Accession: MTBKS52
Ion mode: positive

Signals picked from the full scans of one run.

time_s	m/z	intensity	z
298	128.957	3.1e1	-
298	348.093	1.2e1	-
298	115.972	9.1e0	-
299	624.288	5.7e1	-
299	672.194	4.5e1	-
299	701.191	3.7e1	-
299	690.226	2.2e1	-
299	625.281	2.0e1	-
301	742.202	3.4e1	-
301	186.964	1.6e1	-
301	565.163	5.8e1	-
301	371.213	4.6e1	-
301	625.165	1.1e1	-
301	819.732	1.0e1	-
302	493.138	4.1e1	-
302	102.096	2.0e1	-
302	734.136	2.8e1	-
302	561.175	1.5e1	-
302	110.022	1.3e1	-
302	737.096	1.0e1	-
303	130.972	2.7e1	-
304	596.284	2.0e1	-
305	509.138	5.8e1	-
305	347.088	5.5e1	-
306	145.053	1.7e1	-
306	114.975	9.1e0	-
306	447.188	5.7e1	-
306	307.105	3.9e1	-
306	442.227	3.7e1	-
306	186.965	2.1e1	-
307	113.969	5.2e1	-
307	358.273	3.7e1	-
307	763.191	2.5e1	-
307	100.510	9.1e0	-
308	553.280	1.9e1	-
308	191.157	2.3e1	-
309	594.284	3.7e1	-
309	201.010	1.4e1	-
309	169.985	1.0e1	-
310	128.955	3.0e1	-
310	565.168	1.0e1	-
311	799.179	4.4e1	-
311	110.021	1.2e1	-
312	130.971	3.1e1	-
312	115.967	1.1e1	-
312	110.024	1.0e1	-
312	158.968	5.8e1	1
313	550.246	3.2e1	-
313	509.151	2.3e1	-
313	551.257	1.5e1	-
313	402.247	1.4e1	-
313	393.197	3.0e1	-
313	595.156	1.4e1	-
314	401.167	4.1e1	1
314	409.166	2.6e1	-
314	383.159	1.2e1	-
314	105.038	2.2e1	-
314	123.048	1.8e1	-
316	523.261	1.5e1	-
316	1351.330	2.7e1	-
316	149.029	2.1e1	-
316	534.264	2.1e1	-
317	1530.307	4.7e1	-
317	546.062	1.1e1	-
317	588.083	5.8e1	1
317	592.057	4.3e1	-
317	469.060	3.2e1	-
317	1997.019	1.4e1	-
318	1477.376	3.1e1	-
318	1007.259	2.7e1	-
318	509.135	2.7e1	-
318	899.165	1.3e1	-
318	1017.256	3.5e1	-
318	1322.309	1.4e1	-
319	522.265	4.1e1	-
319	541.124	1.6e1	-
319	1501.312	1.9e1	-
319	401.174	9.1e0	-
320	110.025	1.0e1	-
320	948.794	1.5e1	-
321	416.277	5.8e1	-
321	137.101	2.8e1	-
321	993.296	2.5e1	-
321	948.453	1.8e1	-
321	742.229	1.2e1	-
322	266.068	2.2e1	-
322	782.894	1.7e1	-
322	110.021	1.5e1	-
322	155.009	2.3e1	-
322	787.220	1.4e1	-
322	773.241	1.3e1	-
323	815.219	3.9e1	-
323	836.269	2.6e1	-
324	479.132	1.5e1	-
324	868.277	1.1e1	-
324	102.092	1.7e1	-
324	158.013	1.0e1	-
325	520.235	3.1e1	-
325	449.110	1.7e1	-
325	185.993	1.8e1	-
325	115.968	1.3e1	-
326	684.197	6.1e1	-
326	113.968	5.5e1	-
326	130.971	2.9e1	-
327	802.221	9.1e0	-
327	419.149	2.1e1	-
328	491.130	4.1e1	-
329	111.989	1.5e1	-
330	829.215	2.3e1	-
330	879.221	9.1e0	-
330	834.262	3.1e1	-
330	145.938	1.0e1	-
330	158.008	1.0e1	-
331	774.225	1.5e1	-
331	714.203	5.4e1	-
331	102.096	2.4e1	-
332	671.207	4.9e1	-
332	692.234	2.9e1	-
332	671.194	4.3e1	-
333	837.271	2.0e1	-
333	741.212	1.8e1	-
333	800.237	1.0e1	-
334	835.270	5.7e1	-
334	667.232	1.7e1	-
334	595.300	5.0e1	1
334	128.957	3.8e1	-
334	130.973	2.7e1	-
334	823.237	1.4e1	-
334	100.511	1.2e1	-
335	581.207	1.5e1	-
336	113.970	4.3e1	-
336	271.205	2.4e1	-
336	832.228	9.1e0	-
337	796.336	1.1e1	-
338	600.316	2.8e1	-
338	519.269	2.6e1	-
338	115.966	1.0e1	-
339	186.962	3.4e1	-
340	437.162	4.3e1	-
340	419.147	4.2e1	-
340	111.982	1.5e1	-
341	493.141	5.5e1	1
341	405.131	3.7e1	-
342	739.187	4.4e1	-
342	692.232	3.3e1	-
342	201.014	1.9e1	-
342	143.966	1.0e1	-
343	155.004	2.4e1	-
343	184.981	1.0e1	-
344	769.395	1.7e1	-
344	100.513	1.2e1	-
346	102.094	2.5e1	-
346	711.232	9.2e0	-
347	112.019	2.3e1	-
347	155.009	2.0e1	-
347	595.292	2.0e1	-
347	149.960	1.1e1	-
348	580.137	4.6e1	-
349	468.246	5.7e1	-
349	130.973	3.5e1	-
350	1122.970	4.4e1	-
350	1213.567	2.0e1	-
352	213.152	1.2e1	-
352	171.158	1.1e1	-
353	139.044	5.9e1	-
353	233.994	2.3e1	-
353	110.020	1.5e1	-
353	771.249	1.4e1	-
354	237.963	5.8e1	-
354	689.221	4.3e1	-
355	690.234	1.4e1	-
355	158.966	5.7e1	-
356	703.251	1.5e1	-
357	1465.472	1.4e1	-
357	102.098	2.3e1	-
357	659.195	2.0e1	-
358	130.971	3.4e1	-
358	741.202	1.4e1	-
359	687.195	3.3e1	-
359	145.939	1.1e1	-
359	686.191	9.1e0	-
360	128.956	4.4e1	-
360	211.137	3.5e1	-
360	182.992	2.0e1	-
360	111.985	1.5e1	-
361	422.234	3.9e1	-
362	702.223	9.1e0	-
363	600.130	1.7e1	-
363	157.999	9.1e0	-
363	681.176	9.8e0	-
364	661.204	1.6e1	-
364	749.242	1.9e1	-
365	497.152	1.3e1	-
365	1001.281	1.1e1	-
365	671.204	4.5e1	-
365	761.206	3.5e1	-
365	719.238	1.1e1	-
366	115.968	1.6e1	-
366	570.360	1.1e1	-
367	629.141	5.3e1	-
367	711.194	1.6e1	-
369	201.012	2.6e1	-
370	171.995	1.1e1	-
372	111.986	1.7e1	-
372	659.197	3.5e1	-
373	155.007	3.0e1	-
373	115.082	1.2e1	-
374	110.021	1.9e1	-
375	115.969	1.6e1	-
375	111.991	1.5e1	-
376	130.973	3.1e1	-
376	142.965	1.3e1	-
377	377.227	1.3e1	-
378	399.202	5.5e1	-
378	301.260	5.2e1	-
378	422.286	2.3e1	-
379	112.018	2.4e1	-
381	457.125	3.8e1	-
381	669.180	4.8e1	-
381	478.155	2.8e1	-
381	145.058	9.1e0	-
383	605.291	1.2e1	-
383	281.231	4.8e1	-
384	256.221	1.6e1	-
384	601.338	1.5e1	-
384	128.958	3.7e1	-
384	130.969	2.9e1	-
385	126.964	9.1e0	-
385	186.963	2.6e1	-
386	102.095	2.5e1	-
387	669.202	1.8e1	-
387	321.190	2.8e1	-
388	166.094	4.4e1	-
389	182.995	2.1e1	-
389	115.968	2.1e1	-
391	110.021	2.0e1	-
392	699.197	2.8e1	-
393	201.013	2.2e1	-
395	128.957	4.0e1	-
395	730.370	1.0e1	-
396	110.023	2.0e1	-
396	568.316	1.6e1	-
397	301.257	2.2e1	-
397	172.000	1.1e1	-
400	301.266	2.0e1	-
402	143.970	1.1e1	-
403	201.008	2.3e1	-
404	186.964	3.2e1	-
404	159.970	1.3e1	-
405	128.957	4.8e1	-
405	182.990	1.5e1	-
405	158.003	1.1e1	-
406	111.988	1.9e1	-
407	241.887	9.1e0	-
408	112.018	2.8e1	-
408	877.251	1.1e1	-
408	143.967	9.1e0	-
411	128.955	4.2e1	-
411	102.094	2.5e1	-
412	100.511	1.3e1	-
413	130.971	4.3e1	-
414	185.988	1.4e1	-
414	155.005	2.9e1	-
415	111.992	1.5e1	-
415	415.162	1.5e1	-
416	128.956	4.3e1	-
416	169.982	1.2e1	-
418	111.523	1.0e1	-
418	621.320	1.1e1	-
419	184.989	1.2e1	-
419	291.202	9.5e0	-
419	112.020	2.6e1	-
419	498.147	2.2e1	-
420	115.966	1.3e1	-
420	145.935	1.0e1	-
421	142.972	9.6e0	-
421	186.962	3.5e1	-
422	102.095	2.2e1	-
422	169.986	1.4e1	-
422	156.978	1.1e1	-
422	100.515	1.2e1	-
423	600.321	1.6e1	-
423	602.327	1.2e1	-
424	330.078	2.7e1	-
424	158.007	1.5e1	-
425	185.992	1.5e1	-
425	645.305	2.6e1	-
426	601.331	1.7e1	-
427	213.153	6.0e1	-
427	307.094	4.1e1	-
427	133.109	3.6e1	-
427	506.368	3.3e1	-
427	424.149	3.1e1	-
427	107.088	2.1e1	-
427	302.075	1.5e1	-
427	362.149	1.2e1	-
428	367.192	6.0e1	-
428	311.230	5.6e1	-
428	487.348	4.9e1	-
428	692.360	3.4e1	-
428	135.123	3.3e1	-
428	167.145	2.6e1	-
428	171.107	2.0e1	-
428	329.255	9.1e0	-
428	196.149	5.4e1	-
428	235.174	4.8e1	-
428	265.225	3.0e1	-
428	267.073	2.6e1	-
428	723.358	1.1e1	-
429	177.130	4.8e1	1
429	557.173	4.5e1	-
429	764.304	1.4e1	-
429	163.042	1.2e1	-
429	382.154	2.0e1	-
430	498.162	2.7e1	-
431	158.014	1.3e1	-
432	661.284	5.0e1	-
432	692.351	1.9e1	-
432	360.278	3.4e1	-
432	425.180	2.1e1	-
433	648.217	1.9e1	-
433	133.105	1.5e1	-
433	115.971	1.3e1	-
434	360.285	3.0e1	-
434	420.229	1.4e1	-
435	182.989	1.9e1	-
436	201.014	2.5e1	-
436	186.962	3.2e1	-
436	155.002	3.0e1	-
436	169.986	1.6e1	-
438	128.954	4.3e1	-
438	143.963	1.2e1	-
438	185.986	1.4e1	-
438	171.996	1.0e1	-
439	112.020	3.2e1	-
439	100.511	1.8e1	-
439	111.984	1.3e1	-
440	111.524	9.2e0	-
441	110.021	2.7e1	-
441	102.095	2.0e1	-
441	226.187	1.1e1	-
442	401.188	1.8e1	-
443	127.047	9.1e0	-
443	142.970	9.1e0	-
443	155.008	2.7e1	-
445	269.183	1.5e1	-
446	128.958	3.8e1	-
446	112.019	3.3e1	-
446	396.233	1.9e1	-
447	111.988	2.2e1	-
449	510.204	2.8e1	-
449	285.066	2.5e1	-
449	211.139	2.4e1	-
449	155.007	2.3e1	-
450	140.002	1.2e1	-
450	117.963	1.0e1	-
451	102.096	1.7e1	-
452	699.432	3.4e1	-
452	151.116	3.1e1	-
452	1100.570	2.5e1	-
453	625.468	5.2e1	1
453	1097.567	5.0e1	1
453	607.467	4.4e1	-
453	167.150	4.0e1	-
453	482.327	1.0e1	-
453	712.412	5.3e1	-
453	724.413	2.0e1	-
453	268.072	1.0e1	-
454	297.244	1.5e1	-
454	176.077	1.2e1	-
454	123.129	1.1e1	-
454	117.075	1.1e1	-
454	613.309	4.7e1	-
454	367.166	3.3e1	1
454	171.105	2.4e1	-
454	283.247	1.3e1	-
455	325.111	9.1e0	-
456	177.129	5.6e1	-
456	362.298	4.8e1	-
456	100.512	1.2e1	-
456	617.313	1.2e1	-
456	330.259	9.1e0	-
457	196.148	3.3e1	-
458	348.283	3.5e1	-
458	369.211	3.2e1	-
459	137.136	5.0e1	-
459	602.341	4.5e1	-
459	121.104	4.2e1	-
459	167.147	3.2e1	-
459	280.102	2.4e1	-
459	981.470	1.7e1	-
459	113.097	9.2e0	-
459	1101.568	9.1e0	-
459	480.238	5.1e1	-
459	487.243	3.8e1	-
459	452.234	3.6e1	-
459	750.304	2.2e1	-
459	467.285	2.1e1	-
459	107.087	2.1e1	-
459	313.251	1.3e1	-
